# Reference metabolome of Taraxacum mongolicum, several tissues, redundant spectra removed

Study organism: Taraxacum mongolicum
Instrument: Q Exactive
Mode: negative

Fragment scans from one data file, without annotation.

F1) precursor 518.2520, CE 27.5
59.0125 5
78.9577 47
96.9684 6
152.9948 100
431.2201 20

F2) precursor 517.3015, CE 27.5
59.0125 100
71.0124 6
89.0231 11
113.0232 4
119.0339 5
213.1490 29

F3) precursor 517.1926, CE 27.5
59.0125 85
71.0125 7
72.9918 6
73.0282 7
91.0023 10
96.9589 22
101.0234 5
113.0233 4
165.1275 9
191.0549 5
209.1173 14
225.1488 4
263.1292 6
269.0457 5
269.1393 100
270.1425 5
473.1993 5

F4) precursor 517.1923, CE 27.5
59.0125 37
71.0124 9
73.0282 5
87.0077 6
89.0232 10
96.9589 10
101.0233 6
103.0025 12
125.0594 5
149.0441 7
191.0551 8
251.1289 8
295.1185 100
296.1214 6
309.1342 5
337.1294 8

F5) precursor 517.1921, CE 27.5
59.0125 50
71.0125 5
73.0281 5
207.1382 16
209.1178 8
251.1282 6
269.1392 100
270.1425 6
473.2034 5

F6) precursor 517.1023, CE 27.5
96.9589 100

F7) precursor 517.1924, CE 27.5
57.0332 4
59.0125 79
61.9870 15
71.0125 14
73.0282 9
89.0232 5
96.9588 8
101.0232 12
113.0233 6
165.1279 8
207.1389 8
209.1176 12
251.1281 6
269.1391 100
270.1429 5
473.1948 5

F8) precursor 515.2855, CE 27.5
55.0175 5
57.0331 6
59.0125 41
71.0125 100
73.0281 36
83.0126 11
85.0282 41
87.0074 6
89.0231 28
95.0125 7
97.0281 5
99.0075 22
101.0232 54
113.0232 32
119.0337 4
125.0234 7
131.0338 6
143.0340 4
149.0444 7
159.0288 9
161.0446 52
233.0658 6
383.2436 31
515.2870 97

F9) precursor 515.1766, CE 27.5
59.0125 28
71.0125 10
87.0074 100
89.0231 11
101.0232 5
113.0232 4
119.0339 5
172.0520 5
179.0549 5
187.0756 46
205.0860 7
213.0915 8
257.0806 4
455.1557 27

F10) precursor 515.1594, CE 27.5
59.0125 7
90.9847 100
96.9589 11
111.0440 5
217.1229 16
261.1130 29
271.0613 4
353.1063 60
354.1093 5
515.1589 6

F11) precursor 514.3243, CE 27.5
61.9870 100

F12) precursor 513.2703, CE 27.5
59.0125 100
71.0125 15
73.0282 6
89.0232 10
101.0232 9
113.0233 9
201.1124 5

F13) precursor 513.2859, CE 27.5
59.0125 4
72.9919 16
78.9580 1
96.9591 1
217.0015 1
291.1966 2
391.2628 1
393.2797 1
439.2799 1
465.2648 1
483.2722 1
496.3744 1
513.2857 100

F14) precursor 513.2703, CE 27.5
59.0125 89
71.0125 4
113.0231 6
121.1011 9
125.0960 5
185.1183 10
291.1965 100
292.1997 9
333.2065 5

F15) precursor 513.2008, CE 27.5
59.0125 4
71.0125 7
78.9846 5
79.9560 8
80.9639 58
85.0280 3
94.9796 14
101.0232 3
106.9797 3
122.9746 3
125.0233 3
134.9747 4
148.9904 5
152.9854 5
164.9854 10
225.0068 15
299.0444 2
513.2006 100

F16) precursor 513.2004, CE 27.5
59.0125 10
71.0125 8
73.0280 2
78.9846 5
79.9560 8
80.9638 59
85.0282 3
87.0075 3
94.9795 14
101.0232 3
106.9797 3
122.9746 6
125.0234 4
134.9746 3
148.9904 6
152.9853 8
164.9854 12
182.9962 3
206.9962 3
213.1487 2
225.0068 19
299.0434 3
513.2006 100

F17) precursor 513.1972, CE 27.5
59.0125 100
71.0125 27
73.0282 24
78.9579 4
79.9561 6
83.0126 10
83.0493 10
85.0283 9
87.0076 6
89.0231 9
96.9590 75
101.0233 19
102.9848 5
113.0232 6
119.0334 4
125.0232 4
129.0184 17
133.0281 8
134.0364 8
135.0441 9
161.0233 6
163.0396 6
173.0449 7
191.0557 13
193.0497 8
469.2083 50
470.2116 7

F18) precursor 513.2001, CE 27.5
59.0125 19
71.0125 11
73.0282 4
78.9846 5
79.9560 9
80.9639 55
85.0284 3
87.0075 20
88.0029 4
94.9795 14
96.9589 7
101.0232 6
106.9796 3
113.0232 2
122.9747 5
125.0230 4
134.9744 4
148.9906 5
152.9852 7
164.9854 11
182.9956 2
206.9959 3
213.1488 3
225.0068 19
299.0426 4
513.2006 100

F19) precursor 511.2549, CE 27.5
123.0441 65
153.0547 100

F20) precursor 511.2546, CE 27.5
59.0125 9
183.1382 14
195.1383 13
213.1490 100
214.1523 5
349.2018 41

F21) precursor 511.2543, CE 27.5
59.0125 100
71.0125 9
89.0231 6
96.9588 5
101.0231 6
113.0232 4
153.0183 4

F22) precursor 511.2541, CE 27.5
59.0125 100
71.0125 23
73.0282 14
83.0125 5
85.0282 5
89.0231 11
96.9588 8
101.0232 16
113.0232 13
119.0339 4
161.0445 4
451.2337 7
511.2546 7

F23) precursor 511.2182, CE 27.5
108.0206 100
109.0285 35
152.0106 69
153.0186 19
213.1490 6
511.2182 94

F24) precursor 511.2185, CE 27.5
109.0283 75
153.0184 100

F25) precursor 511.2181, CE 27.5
59.0125 100
71.0125 8
73.0282 4
101.0231 5
113.0231 5

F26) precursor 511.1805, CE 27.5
59.0125 5
86.0235 6
87.0075 100
88.0028 15
217.1230 7
261.1130 11

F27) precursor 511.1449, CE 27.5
59.0125 18
70.9825 8
71.0126 10
78.9577 23
93.0334 9
95.0491 8
96.9589 100
98.9545 6
101.0232 8
105.0334 19
109.0283 7
133.0285 94
135.0442 9
149.0235 7
165.0546 37
173.0965 8
175.1117 13
177.0185 31
179.0343 9
191.0552 7
191.1071 11
219.1021 53
263.0923 92
264.0960 10
337.0380 6
425.1454 7
467.1545 12
511.1515 8

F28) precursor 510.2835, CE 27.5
78.9577 100
96.9684 7
152.9948 18
171.0054 19
510.2831 63

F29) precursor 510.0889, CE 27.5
61.9871 7
96.9589 11
284.0325 37
285.0402 87
286.0437 5
447.0930 100
448.0970 10

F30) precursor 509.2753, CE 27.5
59.0125 100
71.0125 11
73.0282 5
85.0282 5
101.0232 10
113.0235 4
161.0448 10
423.2748 26
467.2623 8
509.2753 33

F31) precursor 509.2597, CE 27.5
59.0125 100
213.1489 6

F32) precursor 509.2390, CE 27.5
71.0125 10
107.0491 94
151.0391 33
161.0444 4
183.1381 10
195.1382 9
213.1490 100
214.1521 6

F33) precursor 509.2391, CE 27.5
59.0125 100
71.0125 29
73.0282 12
83.0125 6
85.0282 12
89.0231 12
96.9587 5
98.9546 4
101.0232 20
113.0234 10
213.1489 19
261.1853 17
405.2282 13
423.2381 36
424.2415 4
509.2418 63

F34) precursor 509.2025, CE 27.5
59.0125 100

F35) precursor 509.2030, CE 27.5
59.0125 24
61.9870 10
71.0125 10
73.0280 4
80.9638 3
85.0282 8
89.0230 3
95.0125 3
96.9587 3
101.0234 6
108.0204 73
109.0284 57
113.0230 4
152.0105 57
153.0184 39
179.0339 3
211.1337 7
509.2009 100

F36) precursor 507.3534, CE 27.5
55.0176 4
57.0332 5
59.0125 36
71.0125 58
72.9917 3
73.0281 18
83.0125 9
85.0282 27
87.0075 4
87.0438 3
89.0231 16
95.0125 5
99.0076 8
101.0232 44
113.0232 26
119.0339 5
143.0338 3
159.0290 6
161.0446 24
345.3005 16
507.3534 100

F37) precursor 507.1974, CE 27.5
59.0125 4
82.9530 10
83.0238 100
84.0078 9
84.0190 5

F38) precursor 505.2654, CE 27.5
59.0125 74
71.0125 24
73.0282 7
79.9560 3
83.0126 3
85.0284 8
87.0074 3
89.0231 16
96.9588 44
101.0232 17
109.0282 5
113.0233 11
119.0338 7
191.0557 9
267.0665 7
299.0924 3
331.1188 3
391.0454 6
445.2450 4
461.0522 8
487.2546 4
505.2663 100

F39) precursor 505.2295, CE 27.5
55.0173 2
57.0330 3
59.0125 54
71.0125 33
72.9915 3
73.0281 17
80.9157 4
83.0125 6
85.0282 14
87.0074 5
89.0232 13
95.0123 3
96.9589 11
98.9546 8
99.0075 9
101.0232 23
113.0233 11
119.0336 3
131.0330 2
161.0435 2
373.1869 10
445.2406 2
505.2257 100

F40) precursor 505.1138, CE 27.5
121.0284 100
277.2170 10
313.0716 5
417.0978 10
505.1141 8

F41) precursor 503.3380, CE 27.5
59.0124 1
69.4601 2
503.3378 100

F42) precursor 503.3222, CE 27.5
59.0125 100
71.0125 6
87.0075 8
187.0755 5
201.0551 4
214.0630 4
215.0709 5
229.0866 6
274.0845 6
371.1488 5
443.3028 5
461.3117 5

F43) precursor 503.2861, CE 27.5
59.0125 100
71.0124 7
87.0074 8
187.0757 5
201.0553 5
214.0630 5
215.0709 6
229.0865 7
274.0847 7
371.1494 7

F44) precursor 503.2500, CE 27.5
57.0331 5
59.0125 100
71.0126 54
73.0282 19
83.0126 9
85.0282 19
87.0074 15
89.0232 29
95.0125 5
96.9589 10
99.0077 12
101.0232 32
112.9867 6
113.0232 21
119.0339 5
125.0235 7
131.0339 4
137.0961 7
139.1118 8
149.0083 13
149.0443 5
161.0448 14
209.1540 10
214.0629 4
233.0663 5
371.1492 12
371.2060 8
503.2487 58

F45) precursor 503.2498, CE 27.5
59.0125 100
71.0126 9
79.9561 6
87.0075 4
89.0231 7
96.9589 38
101.0233 7
113.0232 5
157.1015 5
265.0563 7

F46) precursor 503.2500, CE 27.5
55.0176 4
57.0333 5
59.0125 40
61.9870 4
71.0126 58
73.0282 23
83.0125 10
85.0283 26
87.0076 5
89.0232 23
95.0126 3
96.9589 8
97.0282 4
99.0076 13
101.0232 47
113.0234 20
119.0338 4
125.0235 5
131.0340 5
143.0342 3
149.0446 5
159.0290 4
161.0447 18
209.1542 7
233.0662 4
371.2074 49
372.2106 5
503.2499 100

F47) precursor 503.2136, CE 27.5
59.0125 100
71.0126 9
85.0280 4
87.0073 4
89.0232 8
96.9589 25
101.0232 6
265.0572 5
371.1512 5
459.2238 33
460.2272 4

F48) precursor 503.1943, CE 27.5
78.9577 8
110.9842 5
185.0214 4
277.2170 100
278.2204 10
279.2336 5
335.1751 7
445.2356 28
459.3482 7
503.1949 18

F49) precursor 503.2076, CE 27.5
57.0333 3
59.0125 34
71.0126 4
78.9580 6
85.0282 3
96.9588 22
119.0493 4
163.0399 4
169.1014 3
173.1327 7
181.0649 11
182.0726 4
184.0891 6
191.0545 4
195.0815 7
197.0964 25
198.0991 4
199.1120 26
217.1230 24
241.0868 24
251.1459 4
261.1126 4
415.2261 4
453.9482 3
459.2173 42
460.2186 4
461.3076 4
503.2095 100

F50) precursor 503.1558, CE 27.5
59.0125 55
71.0123 8
87.0075 77
112.9869 19
149.0081 10
159.0441 21
172.0519 26
173.0599 20
174.0675 26
177.0184 12
182.0363 8
186.0676 30
187.0755 71
200.0473 24
201.0549 66
201.0913 40
203.0708 10
211.0754 18
212.0840 14
214.0629 48
215.0706 100
229.0865 76
230.0942 44
231.1005 9
274.0846 77
275.0899 8
311.1288 9
371.1490 49

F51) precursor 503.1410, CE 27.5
135.0442 97
179.0342 100
180.0376 4
341.0876 44
